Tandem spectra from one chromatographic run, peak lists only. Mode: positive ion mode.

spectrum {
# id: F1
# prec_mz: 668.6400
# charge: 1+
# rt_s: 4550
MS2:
146.8412(6)
269.2685(5)
283.2761(25)
300.1114(5)
342.3346(6)
370.3812(5)
379.2736(10)
384.3414(7)
388.2880(6)
395.3588(8)
401.3197(7)
415.0634(12)
432.4961(7)
437.3960(9)
479.7084(9)
493.6915(9)
500.2834(6)
504.4716(5)
528.8408(6)
535.6551(9)
539.4995(6)
594.4329(6)
608.5425(11)
609.4305(7)
611.1968(11)
613.1012(13)
622.5170(10)
623.4230(100)
628.1202(8)
631.0465(5)
633.5256(7)
639.5251(7)
640.2963(5)
650.6652(81)
651.5292(82)
652.6462(21)
}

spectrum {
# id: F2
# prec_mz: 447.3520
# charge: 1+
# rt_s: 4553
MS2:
99.1335(20)
139.9995(2)
141.1262(75)
149.0187(6)
289.1325(100)
307.2521(34)
}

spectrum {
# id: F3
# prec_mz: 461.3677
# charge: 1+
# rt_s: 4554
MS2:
85.0994(37)
99.0733(45)
113.1510(7)
141.1186(83)
148.9826(21)
155.1410(58)
167.0272(2)
169.2076(2)
205.1327(2)
207.2291(2)
279.2936(3)
287.2135(2)
288.2846(6)
289.1232(100)
293.3416(2)
303.1510(95)
307.1660(51)
321.1578(47)
335.3113(5)
377.4089(2)
387.4618(4)
433.3877(3)
443.4687(15)
444.3125(4)
453.2666(2)
}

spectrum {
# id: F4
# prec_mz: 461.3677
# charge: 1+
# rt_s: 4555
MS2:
99.0937(41)
140.0269(3)
141.1353(55)
149.0290(16)
155.1708(45)
167.0861(6)
289.0806(100)
303.0638(81)
307.2230(48)
321.2134(39)
323.3193(2)
433.3558(4)
443.5013(13)
444.3065(3)
}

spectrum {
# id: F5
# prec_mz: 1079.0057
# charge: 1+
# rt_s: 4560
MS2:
283.2992(7)
381.4387(10)
395.4731(10)
423.4797(14)
451.4547(45)
493.5248(10)
507.5981(29)
535.6276(20)
581.5868(11)
609.4933(19)
623.6555(7)
637.6815(22)
665.7078(23)
693.7155(26)
707.6309(17)
721.6172(19)
735.7611(10)
749.8110(24)
763.9005(30)
777.7885(28)
791.7788(7)
798.8770(7)
805.8221(91)
819.7755(18)
833.9395(51)
847.9744(11)
861.9127(13)
889.9154(9)
903.8899(7)
932.0066(17)
959.9025(13)
1001.9230(14)
1031.8757(14)
1049.1121(27)
1061.0635(100)
1062.0643(11)
}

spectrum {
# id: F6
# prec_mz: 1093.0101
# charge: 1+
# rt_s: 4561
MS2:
353.3553(28)
367.4174(20)
381.4427(19)
395.4853(20)
409.4779(19)
423.5071(59)
451.4298(65)
479.5096(60)
507.6503(22)
623.6188(46)
637.7112(16)
651.6643(70)
665.7596(25)
679.6731(77)
693.6677(27)
707.7129(100)
721.7223(28)
735.6987(45)
749.7113(19)
763.8438(31)
777.9365(37)
791.7483(45)
805.8658(43)
819.9205(48)
833.7987(69)
847.9435(52)
862.0740(32)
875.9366(48)
889.9210(52)
904.0183(42)
918.0160(24)
932.0482(38)
959.8978(18)
1074.2328(22)
1075.1816(58)
1075.9818(22)
}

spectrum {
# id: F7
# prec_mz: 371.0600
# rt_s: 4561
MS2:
109.1024(2)
116.9694(18)
135.1184(3)
147.1187(4)
148.1218(3)
159.0168(3)
161.1343(3)
162.1375(2)
192.8997(2)
195.0384(100)
244.2170(2)
258.2324(2)
260.2484(3)
268.9530(8)
311.0002(8)
329.0112(7)
353.0475(3)
371.0585(2)
}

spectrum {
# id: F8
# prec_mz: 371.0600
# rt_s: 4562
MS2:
135.1423(14)
136.1514(11)
147.1275(15)
148.1610(8)
149.1275(9)
150.1398(7)
161.0896(14)
162.1304(11)
175.1343(11)
176.1297(8)
189.2180(8)
190.1350(9)
195.0167(17)
203.1570(15)
204.2161(13)
215.1608(10)
216.1825(14)
217.2393(6)
219.2568(8)
220.1638(11)
233.2043(15)
234.2324(21)
243.2345(19)
244.2061(32)
257.2260(13)
258.2243(25)
259.2200(25)
260.2574(26)
274.2657(14)
286.2821(6)
287.2597(9)
295.0824(7)
314.3748(12)
328.9953(100)
353.2467(17)
355.0476(60)
}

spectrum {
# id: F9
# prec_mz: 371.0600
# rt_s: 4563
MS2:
129.0645(8)
135.1156(12)
136.1376(8)
147.0566(17)
148.1350(8)
149.1285(9)
150.1394(7)
161.0987(14)
162.1191(13)
175.1633(7)
176.1156(6)
189.1640(10)
194.9896(25)
204.1821(12)
215.2747(8)
216.2337(12)
217.2610(7)
220.2723(10)
230.1620(7)
234.2221(16)
243.1630(18)
244.2235(31)
246.3040(8)
248.3018(7)
257.1770(10)
258.2108(17)
259.2352(35)
260.2170(20)
274.3276(14)
288.3110(16)
295.0487(10)
310.9903(8)
314.3075(7)
328.9907(100)
353.1230(21)
355.0762(67)
}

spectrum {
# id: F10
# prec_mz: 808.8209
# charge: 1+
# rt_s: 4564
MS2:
184.0763(5)
311.3663(8)
339.3660(16)
353.4374(8)
367.4160(30)
381.4432(7)
384.4373(2)
395.4583(43)
423.4445(100)
451.5211(59)
479.5518(51)
493.7081(11)
507.5273(47)
508.3137(3)
511.5860(4)
521.6635(17)
523.5587(15)
535.5905(61)
536.6550(5)
537.5773(81)
538.6215(4)
548.9788(3)
549.6647(42)
551.6811(21)
552.6267(2)
563.6554(29)
565.6077(12)
577.4976(9)
591.8106(3)
606.8652(4)
688.5002(2)
726.0604(2)
751.6036(3)
774.0988(4)
790.7949(9)
791.6417(23)
}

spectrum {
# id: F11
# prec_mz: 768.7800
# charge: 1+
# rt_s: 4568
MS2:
297.2975(19)
298.3113(21)
299.2318(15)
325.3895(28)
326.3076(27)
327.3685(21)
354.4368(38)
381.4016(11)
382.4205(10)
383.3729(13)
411.4723(11)
424.4942(19)
425.5143(10)
438.3534(23)
439.4784(12)
451.6575(13)
452.5225(53)
453.5001(43)
466.5595(14)
467.5146(13)
479.7296(27)
480.5250(34)
481.5588(63)
494.5749(28)
495.5363(64)
507.6533(17)
508.5811(39)
509.4777(100)
522.7464(12)
523.5680(82)
536.5901(18)
537.6807(24)
551.7662(19)
627.7218(15)
750.6497(40)
751.6270(26)
}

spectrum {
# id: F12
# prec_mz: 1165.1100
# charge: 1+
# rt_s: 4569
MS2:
861.8472(10)
862.8866(59)
863.8728(100)
864.9143(2)
889.9116(9)
890.9070(57)
891.8811(93)
892.6072(3)
918.9371(4)
919.9368(7)
1147.3220(4)
}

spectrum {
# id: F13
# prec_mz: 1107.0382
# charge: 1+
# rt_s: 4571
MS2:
241.2856(2)
311.2849(4)
353.4346(2)
367.4440(5)
381.4075(3)
451.5306(9)
465.5405(3)
479.5556(4)
493.5832(2)
507.7431(7)
637.6873(4)
651.6331(4)
665.6595(8)
679.6674(5)
693.7197(16)
707.7944(3)
721.7106(15)
735.8929(4)
749.9482(7)
764.0223(2)
777.8811(3)
791.7682(3)
805.7706(51)
806.5890(3)
819.8236(8)
833.8535(100)
847.8304(9)
861.9181(46)
875.9509(3)
889.9827(17)
903.9803(9)
917.9282(3)
931.5598(4)
1088.3274(6)
1089.2144(8)
1090.0903(2)
}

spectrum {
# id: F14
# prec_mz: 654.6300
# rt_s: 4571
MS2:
95.0876(92)
109.1039(76)
114.0456(75)
121.1036(82)
125.8442(74)
181.1834(97)
261.0352(90)
275.2150(100)
284.2885(81)
333.0469(82)
}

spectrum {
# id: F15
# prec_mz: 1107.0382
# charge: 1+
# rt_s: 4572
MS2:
367.4274(4)
381.3264(2)
395.3118(2)
409.4852(4)
465.7116(3)
493.7265(3)
507.7091(7)
609.6603(2)
637.6219(4)
665.6733(13)
679.6995(3)
692.8997(3)
693.7771(9)
707.8608(5)
721.6686(14)
749.8851(9)
763.7445(6)
777.7429(6)
791.7804(6)
805.8459(49)
819.3512(2)
820.0083(5)
833.8673(100)
847.9303(13)
861.8928(38)
862.6010(3)
875.9006(8)
889.9485(15)
903.9224(10)
918.0010(6)
931.9698(3)
945.9601(3)
1088.4022(6)
1089.3356(4)
1090.3290(2)
}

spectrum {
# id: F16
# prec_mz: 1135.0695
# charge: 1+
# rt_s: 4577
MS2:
451.5437(3)
693.5597(2)
721.7721(3)
749.8604(3)
833.8306(71)
861.8680(100)
889.9397(22)
1116.3595(3)
1117.3481(7)
}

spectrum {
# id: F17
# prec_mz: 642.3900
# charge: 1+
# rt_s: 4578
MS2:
106.0125(69)
124.0798(71)
132.9622(73)
141.1098(74)
181.1819(79)
209.9048(75)
267.7342(100)
286.3292(82)
303.7896(83)
439.2898(78)
458.1082(84)
625.7048(79)
}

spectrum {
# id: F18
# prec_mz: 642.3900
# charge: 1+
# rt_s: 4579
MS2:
156.1448(13)
195.0769(49)
196.0495(9)
279.2722(5)
286.2383(5)
369.3754(16)
383.4519(5)
395.0431(7)
397.4757(11)
425.4096(9)
433.4503(16)
466.5399(4)
471.5441(7)
474.5577(5)
475.4137(5)
495.5381(5)
496.5600(6)
512.3801(5)
544.5228(7)
553.4739(6)
561.7921(5)
566.5869(8)
575.7780(4)
580.3879(4)
582.4918(11)
586.5135(5)
598.6583(7)
604.0027(5)
607.9429(11)
610.4283(5)
614.6927(10)
623.6368(19)
624.6913(85)
625.6590(100)
627.2302(6)
628.5981(9)
}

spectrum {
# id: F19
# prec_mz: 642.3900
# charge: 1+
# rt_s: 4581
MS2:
154.0247(12)
195.0495(33)
196.0201(19)
233.1878(9)
255.2293(8)
323.1659(8)
348.2367(7)
383.3394(7)
390.0582(11)
411.5038(18)
416.4659(9)
457.4641(8)
470.4084(11)
483.5291(12)
487.4749(7)
497.4183(9)
509.3699(7)
527.2435(18)
564.2570(11)
565.7332(7)
568.5094(7)
569.4307(10)
581.4781(8)
582.6904(11)
584.4628(12)
587.6691(8)
589.6858(7)
596.9819(15)
598.6399(6)
605.7612(13)
606.6396(18)
607.6132(17)
608.5692(14)
623.7730(55)
624.5669(100)
625.5144(74)
}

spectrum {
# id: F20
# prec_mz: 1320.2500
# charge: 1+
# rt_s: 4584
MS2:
387.2861(9)
449.4987(23)
717.7527(18)
952.1240(18)
1035.8821(26)
1067.8652(56)
1109.2064(9)
1152.2941(17)
1204.3423(28)
1218.6345(21)
1230.5142(15)
1246.8032(18)
1260.2068(76)
1266.1829(20)
1284.2794(7)
1290.4623(25)
1302.4839(100)
}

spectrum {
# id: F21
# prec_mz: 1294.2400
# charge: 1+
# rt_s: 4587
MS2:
535.0073(6)
537.4625(6)
550.0333(6)
619.6887(8)
771.9034(5)
827.9078(5)
955.8982(5)
1013.0654(7)
1038.1647(10)
1039.0576(5)
1039.8696(6)
1041.7604(100)
1042.8274(73)
1044.1515(6)
1060.0089(11)
1065.2465(6)
1077.1060(4)
1082.1346(28)
1083.0691(25)
1084.3179(8)
1084.9954(7)
1090.8984(9)
1099.9186(6)
1125.9764(9)
1137.2690(4)
1146.7421(7)
1155.3289(8)
1167.4758(15)
1182.4067(9)
1225.2659(16)
1231.2437(12)
1234.7733(6)
1238.2793(6)
1264.8961(6)
1276.4253(21)
1278.2268(14)
}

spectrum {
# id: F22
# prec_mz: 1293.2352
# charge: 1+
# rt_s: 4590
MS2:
420.7240(7)
504.2964(11)
635.0710(7)
670.7773(7)
723.5120(10)
787.3190(7)
788.2721(15)
789.4978(8)
794.8748(14)
803.6592(10)
812.6729(12)
828.1399(7)
906.9508(14)
1005.8052(8)
1036.9294(23)
1040.0201(82)
1041.3755(73)
1042.0111(69)
1047.4108(10)
1057.8800(11)
1067.7175(7)
1081.7493(25)
1083.9032(8)
1096.2218(6)
1132.2045(6)
1153.8340(7)
1189.8348(8)
1193.0056(7)
1222.6200(10)
1229.4347(7)
1231.4150(14)
1232.3556(8)
1247.0629(8)
1256.1342(7)
1263.7615(20)
1275.2712(100)
}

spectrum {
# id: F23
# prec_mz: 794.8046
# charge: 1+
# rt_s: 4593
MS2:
297.2952(5)
311.3297(7)
325.3320(23)
339.3021(13)
353.3417(77)
381.3929(68)
382.2650(2)
395.4158(38)
409.4074(87)
423.4520(79)
437.4750(47)
451.4821(100)
452.3304(3)
465.4933(40)
493.6013(15)
509.3495(4)
521.5327(33)
522.4813(3)
523.5155(30)
535.5730(25)
537.5950(4)
549.7020(12)
551.6471(7)
563.6794(2)
759.9143(2)
776.0586(2)
776.7858(5)
777.9161(6)
}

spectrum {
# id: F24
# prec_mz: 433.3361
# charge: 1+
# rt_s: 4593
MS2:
98.9853(84)
103.9793(4)
109.1035(4)
123.1185(5)
143.1487(4)
147.1185(14)
149.0249(100)
167.1006(4)
208.9557(8)
210.9536(11)
234.0006(4)
234.1864(4)
245.0002(30)
284.0717(4)
321.0308(14)
377.0956(19)
}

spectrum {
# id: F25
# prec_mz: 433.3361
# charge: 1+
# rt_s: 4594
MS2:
85.1041(49)
99.0811(26)
127.0552(53)
141.0912(67)
148.9826(24)
167.0624(5)
177.1250(2)
208.9940(2)
210.8898(6)
212.9966(2)
215.0932(2)
223.0587(2)
223.9704(3)
245.0961(3)
272.8871(4)
275.0649(100)
276.0657(2)
279.1497(3)
289.0602(84)
293.2035(35)
307.2404(26)
308.1775(2)
319.1498(7)
320.9116(48)
321.9396(5)
322.9732(36)
335.2333(4)
373.3440(4)
377.0340(33)
397.6638(2)
414.3678(3)
416.4079(18)
417.0583(2)
}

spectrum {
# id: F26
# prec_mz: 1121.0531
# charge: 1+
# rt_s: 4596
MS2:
311.3221(17)
339.3622(15)
353.3518(22)
367.3690(15)
409.4379(28)
423.4971(71)
451.4677(70)
479.5211(46)
493.5660(18)
507.5229(52)
535.6376(19)
651.5585(51)
679.6848(56)
693.6975(15)
707.7063(69)
721.7457(23)
735.6866(78)
749.7026(15)
763.8208(44)
777.9301(24)
791.6901(22)
805.8956(33)
819.8594(78)
833.8542(51)
847.9261(100)
861.8566(39)
875.8229(47)
889.8167(34)
903.8993(20)
917.8953(20)
931.8774(22)
945.9353(12)
960.0879(19)
973.9189(12)
1102.3250(18)
1104.2065(14)
}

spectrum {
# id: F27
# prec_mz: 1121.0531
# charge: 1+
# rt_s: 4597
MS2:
325.3146(9)
339.3859(12)
353.3750(14)
395.3719(35)
409.4351(16)
423.4260(49)
451.4954(41)
465.4562(11)
479.5590(40)
493.5795(16)
507.5739(49)
535.7321(24)
651.6230(57)
665.7343(9)
679.7258(34)
693.7468(11)
707.7483(45)
721.7004(36)
735.6421(87)
749.5109(16)
763.7529(43)
777.7675(19)
791.8131(24)
819.7483(68)
833.8333(72)
847.8378(100)
861.8342(31)
875.8267(37)
890.0569(15)
903.9371(15)
917.9415(15)
946.0215(10)
960.0588(15)
973.9862(12)
1102.3235(16)
1103.2754(47)
}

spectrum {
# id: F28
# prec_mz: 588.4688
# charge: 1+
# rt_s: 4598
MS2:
92.0393(62)
128.1075(100)
142.1232(89)
175.2124(57)
176.8320(55)
230.9036(71)
374.7164(65)
398.4420(59)
471.5001(52)
558.6651(63)
}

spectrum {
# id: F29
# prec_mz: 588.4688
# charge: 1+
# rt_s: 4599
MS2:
128.1067(11)
142.1547(100)
151.1089(8)
213.0967(6)
251.1237(12)
253.2097(14)
292.0869(7)
328.2975(9)
343.2387(8)
371.3296(10)
375.3008(9)
378.7670(12)
379.4357(6)
430.5190(9)
439.3031(8)
459.4191(9)
462.2226(17)
463.1685(9)
482.8457(7)
492.5215(9)
516.6729(11)
518.4374(7)
528.5414(28)
530.4904(14)
533.4731(7)
544.5226(6)
550.2278(7)
552.4376(32)
553.3044(6)
554.6875(9)
557.7657(6)
561.4999(12)
569.9280(12)
570.6385(57)
571.5270(96)
579.8674(11)
}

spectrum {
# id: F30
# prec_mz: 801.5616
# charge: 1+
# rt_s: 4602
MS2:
203.1799(6)
219.1456(100)
219.8814(3)
727.9236(2)
728.5527(6)
783.2711(5)
783.8938(10)
784.5529(21)
}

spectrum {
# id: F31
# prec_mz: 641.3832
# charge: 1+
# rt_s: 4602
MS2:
95.0862(41)
117.9634(39)
142.8517(41)
152.8532(36)
165.1813(31)
195.0365(100)
250.9131(39)
283.2681(45)
308.3612(38)
346.7554(43)
401.8823(48)
454.9179(38)
522.5630(38)
523.1887(39)
}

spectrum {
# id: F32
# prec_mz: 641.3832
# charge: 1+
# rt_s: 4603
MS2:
187.2076(5)
194.9440(100)
201.0421(4)
257.1900(4)
311.3465(6)
329.2442(3)
351.4069(4)
388.9644(12)
401.4778(5)
407.3760(5)
435.2535(3)
441.3958(4)
459.2738(5)
473.3940(3)
481.4896(5)
526.3269(4)
528.2485(6)
556.6174(5)
557.7215(5)
570.4766(6)
579.3011(6)
581.4659(5)
584.5881(8)
585.3134(6)
590.6251(6)
595.6835(8)
598.7468(7)
599.8660(4)
604.4673(8)
605.4714(8)
607.8109(8)
610.3743(3)
623.0881(42)
623.8328(58)
624.4673(42)
625.9224(4)
}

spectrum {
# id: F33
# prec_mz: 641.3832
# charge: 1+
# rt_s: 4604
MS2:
169.1000(5)
194.9868(100)
267.2622(9)
291.1777(5)
295.2846(6)
340.2219(5)
341.2516(5)
360.3508(4)
361.2484(4)
379.4284(4)
382.2607(6)
385.4230(6)
389.3503(5)
390.1522(6)
411.3578(4)
433.4538(8)
453.5188(5)
454.4127(6)
455.3659(7)
459.4033(6)
462.4549(4)
480.6521(4)
500.6508(9)
525.6917(5)
529.7194(6)
549.5309(4)
557.7786(4)
581.5583(9)
583.4480(6)
584.4523(9)
585.3209(9)
594.4514(4)
600.8558(4)
622.8451(20)
623.8293(68)
624.6832(26)
}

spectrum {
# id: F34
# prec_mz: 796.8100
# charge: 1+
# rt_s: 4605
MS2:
297.3307(5)
325.3387(7)
326.4036(7)
340.3409(5)
353.3673(9)
354.4069(12)
355.4133(7)
381.4625(4)
382.3849(15)
383.4595(4)
396.4756(7)
410.4227(10)
438.5323(5)
451.4984(5)
453.5032(11)
479.5204(5)
480.5733(24)
481.5627(16)
494.5732(4)
495.4399(10)
507.6128(7)
508.5488(21)
509.6575(23)
522.8316(10)
523.5142(100)
524.5621(9)
525.5551(9)
536.5856(19)
537.6107(43)
550.8200(9)
551.5417(41)
552.5212(6)
565.7043(8)
761.4203(5)
778.7240(9)
779.7375(10)
}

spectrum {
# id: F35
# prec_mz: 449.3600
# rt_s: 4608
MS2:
99.0856(27)
135.1407(2)
141.1079(85)
142.1300(66)
149.0277(6)
149.9625(4)
150.9708(5)
194.9609(3)
199.1370(2)
235.1788(3)
263.1906(2)
267.1534(3)
276.3394(3)
277.0947(3)
287.3266(5)
289.0995(40)
290.1264(100)
291.1415(83)
293.2747(2)
307.2000(6)
308.1910(44)
309.2150(35)
362.3956(2)
372.2202(2)
389.3053(11)
390.2247(2)
393.1685(15)
405.2140(2)
407.2588(4)
413.3133(6)
417.2237(2)
430.8370(9)
431.5191(39)
432.4649(6)
433.1990(2)
}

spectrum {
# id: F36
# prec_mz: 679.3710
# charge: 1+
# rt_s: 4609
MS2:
229.0421(7)
259.1740(6)
279.9306(7)
310.1949(20)
311.2794(7)
318.1459(9)
324.2677(16)
347.1826(14)
350.3959(8)
354.2136(10)
379.1603(8)
381.2073(13)
395.4731(6)
397.7118(11)
423.4572(19)
425.1116(8)
429.4403(9)
468.4585(11)
505.1201(7)
523.6639(7)
551.5447(8)
574.4919(10)
585.7109(12)
591.7795(8)
598.3794(7)
608.3848(9)
609.5289(9)
617.3968(11)
619.5049(18)
622.6150(8)
623.4670(38)
645.6470(15)
660.9243(11)
661.6913(73)
662.5807(100)
663.8167(14)
}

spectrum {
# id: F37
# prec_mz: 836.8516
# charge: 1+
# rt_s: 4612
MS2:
311.3859(2)
339.3387(7)
353.3633(3)
367.2908(20)
381.4243(9)
395.4741(36)
423.4215(80)
424.2976(3)
425.3142(2)
451.4638(100)
479.5077(46)
493.5938(15)
507.5582(50)
521.6385(9)
535.5973(26)
537.4775(33)
538.8746(3)
549.5010(25)
551.6101(17)
563.6552(41)
564.7837(5)
565.6476(35)
577.6355(18)
578.7716(3)
579.6373(7)
591.5916(5)
619.8537(2)
651.5385(4)
800.6351(3)
801.4510(4)
818.6099(9)
819.7990(11)
828.5752(4)
}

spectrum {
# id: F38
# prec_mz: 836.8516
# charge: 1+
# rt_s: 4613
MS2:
311.3562(5)
325.2994(3)
353.3831(6)
381.4211(10)
395.4440(34)
409.4564(9)
423.4636(94)
451.4980(100)
479.5628(39)
493.6525(10)
507.5568(34)
521.6132(5)
522.5049(2)
535.6906(28)
537.5483(32)
539.6227(2)
547.6227(3)
549.4817(27)
551.5686(17)
563.5461(41)
564.7167(2)
565.6193(30)
577.6365(27)
579.6577(3)
583.6420(2)
591.5930(5)
643.4058(3)
667.5720(2)
700.2852(2)
710.8650(3)
778.7754(3)
801.9569(5)
802.8021(3)
816.4045(3)
818.4530(9)
819.8326(21)
}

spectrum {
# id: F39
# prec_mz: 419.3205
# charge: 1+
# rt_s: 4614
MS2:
107.0672(5)
113.1212(15)
121.0621(3)
127.0194(60)
141.1519(17)
149.0566(36)
195.2214(7)
212.0543(2)
229.0620(3)
233.2617(3)
247.2267(5)
251.2589(4)
261.1353(16)
265.2456(4)
274.1931(9)
275.1753(100)
277.2430(3)
279.2428(3)
289.1983(19)
293.1931(19)
307.1991(9)
313.3308(10)
329.1548(3)
332.3314(3)
335.1835(3)
349.1660(3)
359.3207(5)
361.3054(9)
362.1043(2)
371.3352(3)
373.2422(7)
377.2321(2)
391.8974(4)
401.3576(46)
402.3509(16)
403.2512(4)
}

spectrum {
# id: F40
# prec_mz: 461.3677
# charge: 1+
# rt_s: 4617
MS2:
83.0949(4)
99.0802(36)
141.0985(68)
148.9100(11)
155.1703(52)
167.0965(4)
289.0730(100)
293.2390(2)
301.9080(2)
303.2180(86)
307.2396(34)
321.2022(33)
401.4680(2)
405.2774(2)
419.0422(3)
425.4245(5)
443.4869(19)
444.4366(7)
452.1851(2)
}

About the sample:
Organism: Mus musculus
Acquired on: LTQ Orbitrap Velos
Preparation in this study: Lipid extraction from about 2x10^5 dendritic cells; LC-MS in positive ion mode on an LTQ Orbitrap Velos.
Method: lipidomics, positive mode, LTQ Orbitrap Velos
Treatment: mock inoculum
Material: dendritic cells
Time: 24 h
Study: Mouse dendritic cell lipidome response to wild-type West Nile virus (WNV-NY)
